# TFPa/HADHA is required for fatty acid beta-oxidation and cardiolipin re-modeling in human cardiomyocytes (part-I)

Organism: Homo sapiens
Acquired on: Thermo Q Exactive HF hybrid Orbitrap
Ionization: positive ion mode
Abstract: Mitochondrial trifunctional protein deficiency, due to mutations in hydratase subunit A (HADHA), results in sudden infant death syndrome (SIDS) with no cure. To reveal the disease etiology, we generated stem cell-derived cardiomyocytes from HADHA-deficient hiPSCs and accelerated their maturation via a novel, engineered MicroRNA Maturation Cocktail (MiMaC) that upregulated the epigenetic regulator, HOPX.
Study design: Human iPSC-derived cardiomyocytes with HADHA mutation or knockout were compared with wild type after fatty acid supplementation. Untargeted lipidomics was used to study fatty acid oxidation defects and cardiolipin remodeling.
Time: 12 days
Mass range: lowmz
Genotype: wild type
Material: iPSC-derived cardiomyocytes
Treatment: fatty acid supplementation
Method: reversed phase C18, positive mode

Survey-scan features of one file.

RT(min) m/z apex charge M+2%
9.40 579.2928 2.8e5 - -
9.41 303.1469 1.8e5 - -
9.41 130.1613 5.5e5 - -
9.42 226.9512 3.2e5 - -
9.43 792.7077 8.4e5 1 -
9.43 214.0310 4.4e5 - -
9.43 435.3217 3.4e5 - -
9.44 214.1013 9.5e5 - -
9.44 797.6629 4.0e5 1 -
9.45 227.2064 2.3e5 - -
9.46 797.7857 4.8e5 1 -
9.48 213.2305 2.3e5 - -
9.48 214.9532 2.2e5 - -
9.49 925.7256 1.4e6 1 17
9.49 899.7096 4.3e5 - -
9.49 990.8486 4.1e5 1 33
9.49 1004.8636 3.0e5 1 18
9.49 210.0840 2.9e5 - -
9.49 198.1767 2.3e5 - -
9.49 949.7990 1.9e5 - -
9.50 135.0838 5.1e5 - -
9.50 149.0299 2.1e5 - -
9.51 900.7127 2.4e5 - -
9.53 850.6973 3.2e5 - -
9.54 149.0162 2.6e5 - -
9.54 156.1132 1.3e6 - -
9.54 135.0838 5.4e5 - -
9.55 493.4083 4.8e5 - -
9.55 914.8162 3.2e5 - -
9.55 130.1532 2.5e5 - -
9.55 964.8317 2.2e5 1 -
9.55 944.7707 2.0e5 1 -
9.55 480.3956 1.9e5 - -
9.56 601.5191 2.3e6 1 12
9.56 894.7549 1.1e6 1 -
9.56 997.8050 3.8e5 1 -
9.56 996.8014 3.7e5 - -
9.56 750.6967 3.1e5 - -
9.56 970.7846 2.4e5 - -
9.56 192.0736 2.0e5 - -
9.56 928.8310 1.9e5 - -
9.58 844.7390 2.2e6 1 19
9.58 627.5350 8.3e5 1 22
9.58 369.3518 3.0e5 1 -
9.58 1016.8637 2.8e5 1 -
9.58 793.7102 2.6e5 - -
9.58 1023.8208 1.9e5 - -
9.59 946.7859 1.9e6 1 27
9.59 818.7236 1.2e6 1 23
9.59 599.5035 4.0e5 1 -
9.59 823.6790 3.3e5 1 -
9.59 149.0168 2.3e5 - -
9.59 655.6428 2.1e5 - -
9.59 915.8197 2.0e5 - -
9.59 888.8015 2.0e5 - -
9.59 869.7421 1.9e5 - -
9.59 301.1945 1.9e5 - -
9.59 210.0843 1.9e5 - -
9.59 688.6037 3.3e5 1 -
9.60 974.8078 2.4e5 - -
9.61 409.3828 1.2e6 - -
9.61 654.6396 4.4e5 - -
9.62 902.7289 1.2e6 1 9
9.62 966.8486 7.3e5 1 34
9.62 338.2327 6.3e5 - -
9.62 410.3863 5.5e5 1 -
9.62 940.8323 4.3e5 1 -
9.62 708.6658 3.8e5 - -
9.62 924.7961 3.8e5 1 -
9.62 952.8322 2.1e5 1 -
9.62 682.6494 1.8e5 - -
9.62 214.1014 1.0e6 - -
9.63 198.1767 2.5e5 - -
9.64 149.0163 2.4e5 - -
9.64 901.7257 1.8e6 - -
9.64 980.8634 4.1e5 1 -
9.64 130.1533 2.2e5 - -
9.64 917.6980 1.9e5 1 -
9.64 213.1604 1.9e5 - -
9.65 279.1736 3.2e5 - -
9.66 214.1455 2.2e5 - -
9.66 210.3128 2.0e5 - -
9.67 149.0304 2.0e5 - -
9.67 825.8173 6.3e5 1 -
9.67 279.1771 3.8e5 - -
9.67 999.8194 2.6e5 - -
9.67 213.2286 1.8e5 - -
9.70 998.8165 3.9e5 - -
9.71 977.7569 6.5e5 1 27
9.71 279.1448 3.4e5 - -
9.72 827.8288 2.6e5 - -
9.72 972.8016 1.5e6 1 36
9.72 211.1936 1.0e6 - -
9.72 225.2093 7.1e5 - -
9.72 992.8622 3.5e5 1 -
9.72 239.2247 2.3e5 - -
9.72 1004.8621 1.8e5 1 -
9.72 925.7968 1.8e5 - -
9.72 1006.8773 1.8e5 - -
9.73 951.7415 1.4e6 - -
9.73 925.7253 1.2e6 1 -
9.73 124.0870 3.6e5 - -
9.73 990.8480 2.7e5 1 -
9.73 303.1469 2.3e5 - -
9.74 1016.8640 2.8e5 1 -
9.74 1030.8791 2.3e5 1 -
9.74 304.2105 2.2e5 - -
9.75 138.0914 2.9e5 - -
9.75 214.1479 1.9e5 - -
9.76 849.6945 1.0e6 1 -
9.76 214.1018 9.3e5 - -
9.76 952.7449 9.2e5 - -
9.76 130.1614 5.5e5 - -
9.76 714.6190 4.9e5 1 -
9.76 369.3516 3.3e5 1 -
9.76 928.8319 2.4e5 1 -
9.76 368.2701 2.4e5 - -
9.76 214.9551 2.0e5 - -
9.76 719.5740 1.8e5 - -
9.77 914.8171 3.4e5 1 -
9.77 256.8206 2.1e5 - -
9.77 130.1532 2.1e5 - -
9.77 213.1609 1.8e5 - -
9.78 227.2064 2.8e5 - -
9.78 851.7009 1.9e5 - -
9.78 218.9199 1.8e5 - -
9.79 823.6795 1.9e5 - -
9.80 216.9228 3.9e5 - -
9.80 579.2931 3.3e5 - -
9.80 875.7102 1.3e6 1 16
9.80 214.0801 1.2e6 - -
9.80 414.2696 6.3e5 - -
9.80 214.0740 5.2e5 - -
9.80 149.0174 2.3e5 - -
9.80 213.2316 2.2e5 - -
9.80 186.0543 1.8e5 - -
9.81 769.7111 4.1e5 1 -
9.81 130.1537 2.0e5 - -
9.82 773.6632 3.2e5 1 -
9.82 130.1660 2.4e5 - -
9.83 954.8465 2.7e5 - -
9.83 853.8489 2.0e5 - -
9.83 838.7858 2.0e5 - -
9.83 768.7080 9.7e5 - -
9.83 279.1523 7.0e5 - -
9.83 1019.8831 2.5e5 - -
9.83 941.8356 2.2e5 - -
9.84 799.6791 5.8e5 1 -
9.85 954.7604 7.5e5 - -
9.85 917.6997 3.2e5 1 -
9.85 1032.8951 1.9e5 - -
9.85 982.8701 1.8e5 - -
9.85 794.7235 1.9e6 1 21
9.85 980.8640 7.0e5 - -
9.85 864.8018 3.1e5 - -
9.85 1018.8799 2.8e5 - -
9.85 750.5582 1.9e5 - -
9.85 196.1592 1.8e5 - -
9.86 966.8488 1.2e6 1 19
9.86 952.8295 3.5e5 1 -
9.86 668.6553 3.3e5 1 -
9.86 601.5190 2.5e5 - -
9.86 369.3517 2.3e5 - -
9.87 218.0845 2.2e5 - -
9.87 979.8514 2.1e5 - -
9.88 951.8145 4.8e5 - -
9.88 981.8673 4.8e5 - -
9.88 944.7185 2.8e5 1 -
9.88 994.8705 2.6e5 - -
9.89 214.1088 2.5e5 - -
9.89 279.1737 2.1e5 - -
9.89 224.2008 2.1e5 - -
9.90 992.8642 1.5e6 1 -
9.90 1006.8803 8.6e5 1 25
9.90 904.8322 5.1e5 1 -
9.90 891.8210 4.9e5 1 -
9.90 943.7154 4.1e5 - -
9.90 1024.8327 2.7e5 1 48
9.90 978.8474 2.6e5 - -
9.90 964.8297 2.3e5 1 -
9.91 825.6947 1.9e6 1 16
9.91 132.1383 9.0e5 - -
9.91 186.0540 2.0e5 - -
9.92 890.8174 7.0e5 - -
9.93 579.2934 2.1e5 - -
9.93 214.1018 9.7e5 - -
9.93 160.0228 4.4e5 - -
9.94 130.1637 3.5e5 - -
9.95 916.8334 8.7e5 1 -
9.95 825.8174 4.2e5 1 31
9.95 980.7764 2.9e5 - -
9.95 867.6842 2.1e5 1 -
9.95 149.0306 2.1e5 - -
9.95 663.4539 1.9e5 1 -
9.95 726.6973 1.9e5 - -
9.96 930.8480 6.6e5 1 24
9.96 135.0838 5.0e5 - -
9.96 955.7637 2.5e5 - -
9.96 903.8196 1.8e5 - -
9.98 880.7360 3.3e5 - -
9.98 752.7131 3.3e5 1 -
9.98 914.8165 2.8e5 - -
9.98 142.0040 2.3e5 - -
9.98 918.8396 2.2e5 - -
9.99 214.0324 1.9e5 - -
10.01 956.8641 1.6e6 1 22
10.01 928.8314 5.8e5 1 -
10.01 893.7002 4.9e5 1 34
10.01 954.8470 4.2e5 1 -
10.01 218.1886 3.8e5 - -
10.01 962.7036 2.7e5 1 -
10.01 214.1457 2.1e5 - -
10.01 915.8194 2.0e5 - -
10.01 218.1952 1.9e5 - -
10.01 218.4397 1.8e5 - -
10.02 968.8644 2.3e6 1 29
10.02 690.6187 2.0e6 1 13
10.02 982.8800 1.5e6 1 21
10.02 129.1023 7.0e5 - -
10.02 919.7154 6.0e5 1 25
10.02 224.6923 3.7e5 - -
10.02 940.8311 3.0e5 - -
10.02 935.6838 2.4e5 1 34
10.02 961.6990 2.4e5 - -
10.02 224.9434 2.4e5 - -
10.02 224.6991 2.2e5 - -
10.02 369.3515 2.1e6 1 7
10.03 695.5742 3.4e5 1 -
10.04 1001.8358 9.3e5 - -
10.04 214.1054 4.1e5 - -
10.04 1005.7884 3.2e5 - -
10.04 941.8346 1.8e5 - -
10.04 279.1411 4.0e5 - -
10.04 214.0703 3.6e5 - -
10.05 716.6346 4.6e5 1 -
10.06 1000.8327 1.4e6 - -
10.06 435.3220 2.5e5 - -
10.06 130.1532 2.2e5 - -
10.08 265.1437 3.5e5 - -
10.08 1044.8947 3.0e5 1 -
10.08 1032.8944 2.5e5 1 -
10.09 953.7572 1.5e6 1 -
10.09 979.7725 1.3e6 1 22
10.09 1002.8395 4.1e5 1 -
10.09 1018.8794 3.9e5 1 -
10.09 1006.7914 3.0e5 - -
10.09 683.6742 2.9e5 - -
10.09 368.2703 2.3e5 - -
10.09 750.5584 2.1e5 - -
10.09 1058.9116 2.1e5 1 -
10.09 247.1666 3.0e5 - -
10.10 682.6710 3.7e5 - -
10.10 214.9531 2.6e5 - -
10.10 213.2318 2.6e5 - -
10.11 1026.8483 2.1e5 1 -
10.12 436.3422 2.5e5 - -
10.12 210.3131 1.8e5 - -
10.14 214.0706 3.3e5 - -
10.14 304.2096 1.9e5 - -
10.15 224.2008 2.0e5 - -
10.15 213.1910 3.3e5 - -
10.15 834.7547 3.0e5 1 -
10.16 853.8480 5.9e5 1 -
10.16 860.7696 2.8e5 1 -
10.16 192.0735 2.4e5 - -
10.16 146.0634 1.8e5 - -
10.16 226.2167 1.8e5 - -
10.17 135.0838 5.4e5 - -
10.17 213.1602 4.4e5 - -
10.18 198.1767 2.5e5 - -
10.18 716.6346 2.5e5 - -
10.18 1018.8798 2.3e5 1 -
10.18 130.1531 2.1e5 - -
10.18 153.1386 2.1e5 - -
10.18 149.0164 2.1e5 - -
10.20 214.1017 9.0e5 - -
10.20 213.2300 3.2e5 - -
10.20 214.9547 3.0e5 - -
10.21 1034.9105 6.7e5 1 26
10.21 980.8629 3.4e5 - -
10.21 971.7441 3.0e5 1 -
10.21 886.7855 2.8e5 1 -
10.21 1006.8785 2.2e5 1 -
10.21 876.7826 2.1e5 - -
10.22 942.8485 1.8e6 1 26
10.22 1020.8951 1.1e6 1 29
10.22 956.8619 1.1e6 1 24
10.22 893.6989 3.5e5 1 -
10.22 218.1886 2.7e5 - -
10.22 1052.8647 2.2e5 1 -
10.22 210.0842 2.1e5 - -
10.22 929.8360 2.0e5 - -
10.25 968.8644 2.4e6 1 23
10.25 224.9432 3.0e5 - -
10.25 224.9499 1.8e5 - -
10.26 994.8799 1.8e6 1 -
10.26 982.8795 1.4e6 1 31
10.26 954.8441 5.2e5 1 -
10.26 928.8206 5.1e5 - -
10.26 919.7156 4.5e5 1 -
10.26 224.6923 4.3e5 - -
10.26 945.7302 4.1e5 - -
10.26 940.8305 3.0e5 - -
10.26 1010.9025 2.9e5 - -
10.26 224.6992 2.8e5 - -
10.26 961.6992 2.4e5 1 -
10.26 1026.8481 2.1e5 1 -
10.26 966.8457 1.8e5 - -
10.27 231.2033 2.0e5 - -
10.28 671.5742 6.2e5 1 -
10.28 987.7155 2.4e5 1 40
10.28 801.6945 1.0e6 1 16
10.28 1008.8953 1.0e6 1 -
10.28 866.8178 8.0e5 1 -
10.28 125.1074 5.7e5 - -
10.28 880.8319 5.3e5 1 -
10.28 996.8870 4.7e5 1 -
10.28 979.8439 4.1e5 - -
10.28 231.1960 3.5e5 - -
10.28 981.8673 2.9e5 - -
10.28 908.8544 2.4e5 - -
10.28 231.4472 2.3e5 - -
10.28 480.3958 2.2e5 - -
10.28 419.3157 2.1e5 - -
10.28 864.8005 2.0e5 - -
10.28 435.3219 1.9e5 - -
10.28 826.7680 1.8e5 - -
10.28 282.1679 1.8e5 - -
10.29 981.7881 7.5e5 1 25
10.29 946.7334 3.2e5 - -
10.29 1046.9103 2.6e5 1 -
10.29 523.4727 2.1e5 - -
10.29 338.3419 1.9e5 - -
10.29 843.6848 2.0e5 1 -
10.30 129.1022 6.1e5 - -
10.30 880.7776 4.3e5 1 -
10.30 205.6853 2.3e5 - -
10.30 199.1810 1.8e5 - -
10.30 852.7945 1.8e5 - -
10.32 892.8329 2.0e6 1 21
10.32 906.8464 9.9e5 1 -
10.32 696.6867 5.3e5 - -
10.32 906.7915 5.0e5 1 35
10.32 885.7315 1.9e5 - -
10.32 913.6867 1.8e5 - -
10.32 911.6832 3.5e5 - -
10.33 890.8157 4.4e5 - -
10.35 869.6993 7.2e5 1 24
10.35 772.6822 3.2e5 - -
10.35 350.2544 3.0e5 - -
10.35 912.8014 3.0e5 1 -
10.35 946.8700 2.2e6 - -
10.35 881.7458 1.7e6 1 -
10.35 904.8262 1.4e6 1 -
10.35 212.1887 1.2e6 - -
10.35 895.7155 7.6e5 - -
10.35 692.6341 7.4e5 - -
10.35 212.1953 7.2e5 2 -
10.35 575.5036 6.5e5 - -
10.35 212.4395 6.4e5 - -
10.35 693.6370 5.8e5 - -
10.35 916.8314 5.6e5 - -
10.35 937.6998 4.6e5 1 -
10.35 212.4459 4.2e5 - -
10.35 551.5042 4.1e5 - -
10.35 891.8199 3.5e5 - -
10.35 889.7959 2.9e5 - -
10.35 170.0964 2.9e5 - -
10.36 912.6877 1.9e5 - -
10.36 938.8160 1.8e5 - -
10.36 205.0803 1.8e5 - -
10.37 601.5191 2.8e5 - -
10.38 218.6924 1.7e6 2 -
10.38 930.8477 1.2e6 1 -
10.38 218.6992 1.1e6 2 -
10.38 218.9432 1.1e6 - -
10.38 960.8848 9.9e5 - -
10.38 225.1961 9.4e5 2 -
10.38 947.8713 6.8e5 - -
10.38 218.9500 6.7e5 - -
10.38 225.4469 6.2e5 - -
10.38 225.2032 5.4e5 - -
10.38 917.8340 5.3e5 - -
10.38 896.7197 4.4e5 - -
10.38 915.8129 3.8e5 - -
10.38 304.2067 3.7e5 - -
10.38 577.5207 3.6e5 - -
10.38 225.4537 3.6e5 - -
10.39 984.8948 1.9e6 1 28
10.39 304.2138 4.5e5 - -
10.39 121.0285 3.6e5 - -
10.39 853.8486 3.5e5 - -
10.40 214.9542 2.0e5 - -
10.41 1007.8030 3.4e5 - -
10.41 964.7194 2.7e5 1 -
10.41 213.2303 2.1e5 - -
10.42 854.8501 2.5e5 - -
10.42 142.9963 1.7e5 - -
10.42 214.0801 9.3e5 - -
10.42 135.0838 5.4e5 - -
